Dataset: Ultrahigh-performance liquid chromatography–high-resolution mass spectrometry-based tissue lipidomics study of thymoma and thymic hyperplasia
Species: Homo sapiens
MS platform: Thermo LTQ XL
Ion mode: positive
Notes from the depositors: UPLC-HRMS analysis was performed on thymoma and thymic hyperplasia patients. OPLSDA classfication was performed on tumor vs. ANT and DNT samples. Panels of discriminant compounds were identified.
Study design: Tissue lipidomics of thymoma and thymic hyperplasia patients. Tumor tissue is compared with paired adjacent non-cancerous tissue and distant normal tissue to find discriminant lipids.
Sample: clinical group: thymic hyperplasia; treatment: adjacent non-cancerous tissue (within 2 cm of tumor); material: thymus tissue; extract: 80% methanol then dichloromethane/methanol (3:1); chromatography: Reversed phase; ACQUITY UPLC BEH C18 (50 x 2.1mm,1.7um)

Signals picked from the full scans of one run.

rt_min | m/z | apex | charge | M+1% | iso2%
17.29 | 904.801 | 1.0e4 | 1 | 68 | -
17.31 | 904.871 | 1.6e4 | 1 | 42 | -
17.31 | 878.791 | 8.8e3 | - | - | -
17.31 | 904.891 | 7.9e3 | - | - | -
17.31 | 429.381 | 6.3e3 | - | - | -
17.32 | 909.786 | 3.3e4 | 1 | 75 | -
17.32 | 958.879 | 2.9e4 | 1 | 65 | -
17.32 | 925.760 | 2.0e4 | 1 | 70 | 29
17.32 | 100.762 | 1.3e4 | - | - | -
17.32 | 884.775 | 1.2e4 | - | - | -
17.32 | 904.791 | 8.6e3 | 1 | 64 | -
17.32 | 935.803 | 7.8e3 | - | - | -
17.32 | 103.653 | 7.0e3 | - | - | -
17.34 | 852.802 | 7.3e4 | 1 | 48 | 15
17.34 | 899.746 | 1.2e4 | 1 | 57 | 23
17.39 | 198.291 | 1.4e4 | - | - | -
17.42 | 200.153 | 6.2e3 | - | - | -
17.44 | 892.832 | 2.3e4 | - | - | -
17.47 | 430.376 | 1.5e4 | - | - | -
17.47 | 866.817 | 1.4e4 | 1 | 52 | -
17.48 | 384.375 | 9.0e3 | - | - | -
17.50 | 384.338 | 2.7e4 | - | - | -
17.52 | 384.335 | 2.2e4 | - | - | -
17.52 | 429.415 | 1.8e4 | - | - | -
17.52 | 429.391 | 1.2e4 | - | - | -
17.53 | 198.289 | 1.3e4 | - | - | -
17.53 | 338.333 | 9.7e3 | - | - | -
17.55 | 121.125 | 1.5e4 | - | - | -
17.55 | 104.115 | 1.2e4 | - | - | -
17.62 | 881.835 | 2.3e4 | 1 | 25 | -
17.66 | 895.850 | 8.0e3 | - | - | -
17.68 | 102.126 | 1.3e4 | - | - | -
17.70 | 920.862 | 1.6e4 | 1 | 85 | -
17.73 | 946.878 | 1.2e4 | 1 | 56 | -
17.75 | 894.847 | 1.1e4 | - | - | -
17.75 | 385.360 | 8.7e3 | - | - | -
17.78 | 790.681 | 7.5e3 | - | - | -
17.80 | 384.365 | 1.1e4 | - | - | -
17.80 | 121.125 | 9.4e3 | - | - | -
17.81 | 934.879 | 3.3e4 | 1 | 54 | 24
17.81 | 960.894 | 3.1e4 | - | - | -
17.81 | 986.910 | 8.7e3 | - | - | -
17.83 | 908.863 | 2.8e4 | 1 | 51 | 19
17.83 | 200.159 | 9.2e3 | - | - | -
